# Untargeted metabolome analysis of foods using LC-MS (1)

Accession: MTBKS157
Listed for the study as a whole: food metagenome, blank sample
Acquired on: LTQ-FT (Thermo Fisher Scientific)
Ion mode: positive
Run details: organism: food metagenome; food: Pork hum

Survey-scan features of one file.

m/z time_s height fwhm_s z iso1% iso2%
964.821 3382 3.7e4 50 - - -
967.421 3382 3.0e4 64 - - -
563.832 3382 2.5e4 29 - - -
615.390 3382 2.5e4 22 - - -
750.200 3382 2.4e4 113 - - -
561.192 3382 1.8e4 55 - - -
421.134 3385 2.0e5 18 1 16 -
943.026 3385 9.1e4 18 2 134 -
1398.646 3385 8.9e4 18 - - -
706.836 3385 7.4e4 18 2 71 -
462.161 3385 6.3e4 20 - - -
717.296 3385 5.3e4 20 2 65 -
330.118 3385 3.7e4 18 - - -
519.210 3385 3.0e4 220 - - -
748.640 3385 2.9e4 29 - - -
562.950 3385 2.8e4 133 - - -
709.311 3385 2.8e4 13 2 97 -
612.643 3385 2.7e4 73 - - -
689.315 3385 2.4e4 18 - - -
516.971 3385 2.3e4 80 - - -
1416.655 3385 2.0e4 20 - - -
1234.103 3385 1.9e4 18 - - -
1120.604 3385 1.8e4 32 - - -
944.537 3390 3.3e4 22 - - -
846.085 3390 2.0e4 22 - - -
673.213 3390 1.7e4 21 - - -
610.562 3390 1.5e4 31 - - -
941.510 3393 1.9e5 18 1 51 -
961.525 3393 1.4e5 20 1 20 -
1076.573 3393 2.1e4 10 - - -
1037.462 3395 4.2e4 14 - - -
747.085 3395 2.1e4 74 - - -
1124.224 3397 3.4e4 10 3 250 -
649.395 3397 1.8e4 23 - - -
1122.360 3397 1.7e4 38 - - -
1046.518 3397 1.5e4 17 - - -
899.500 3398 6.7e4 19 1 61 -
1045.532 3398 2.6e4 36 - - -
973.499 3400 1.5e5 26 1 54 -
666.314 3405 2.3e4 11 - - -
1071.540 3407 3.0e4 25 1 90 -
712.321 3407 2.2e4 15 2 66 -
675.315 3407 1.4e4 15 - - -
1061.557 3410 4.9e4 18 1 77 -
1349.641 3410 2.0e4 18 - - -
797.467 3411 2.4e4 16 - - -
602.312 3411 1.7e4 25 - - -
959.730 3413 1.7e4 16 - - -
727.842 3416 1.6e5 19 2 81 -
1438.659 3416 1.3e5 14 1 32 -
463.144 3416 7.2e4 19 - - -
1438.161 3416 4.6e4 16 1 52 -
562.069 3416 1.9e4 37 - - -
746.289 3416 1.8e4 14 2 93 -
307.102 3416 1.4e4 16 - - -
991.519 3416 1.3e4 19 - - -
962.246 3417 2.8e4 26 - - -
563.832 3417 1.4e4 37 - - -
1007.451 3420 4.6e4 24 1 47 -
1409.143 3420 2.3e4 14 - - -
1409.676 3420 1.4e4 10 - - -
847.056 3420 1.3e4 14 - - -
851.940 3423 1.6e4 15 - - -
1122.355 3423 1.3e4 22 - - -
285.075 3426 1.7e5 18 1 18 -
783.451 3426 6.2e4 30 1 40 -
1203.583 3426 6.1e4 22 - - -
796.456 3426 2.6e4 34 - - -
1379.650 3428 1.9e5 17 1 81 32
398.135 3428 7.5e4 22 1 24 -
1091.562 3428 7.4e4 19 1 58 31
1380.156 3428 5.9e4 15 2 255 -
421.133 3428 5.4e4 22 1 25 -
698.835 3428 2.4e4 25 2 50 -
638.233 3428 1.9e4 15 - - -
330.119 3428 1.4e4 17 - - -
962.537 3432 2.9e4 28 - - -
462.159 3432 1.8e4 24 - - -
945.507 3436 1.0e5 17 - - -
683.319 3436 9.0e4 17 2 66 -
651.413 3436 2.4e4 26 1 51 -
698.319 3436 1.5e4 17 - - -
673.217 3436 1.5e4 30 - - -
947.511 3436 1.4e4 15 - - -
1437.655 3438 1.7e5 17 1 83 35
289.092 3438 8.4e4 19 1 10 -
1365.636 3438 2.9e4 17 1 54 -
944.524 3438 2.3e4 15 - - -
795.451 3439 4.9e4 36 - - -
1234.932 3439 4.2e4 14 - - -
1235.274 3439 4.2e4 18 - - -
1235.614 3439 3.5e4 10 - - -
738.300 3439 3.1e4 38 - - -
1120.603 3439 2.3e4 32 - - -
927.496 3441 6.6e4 18 1 55 -
1061.552 3441 5.4e4 14 1 45 -
649.395 3441 3.6e4 28 1 50 -
631.383 3441 2.8e4 28 - - -
1062.537 3441 2.7e4 14 - - -
619.421 3441 1.7e4 16 - - -
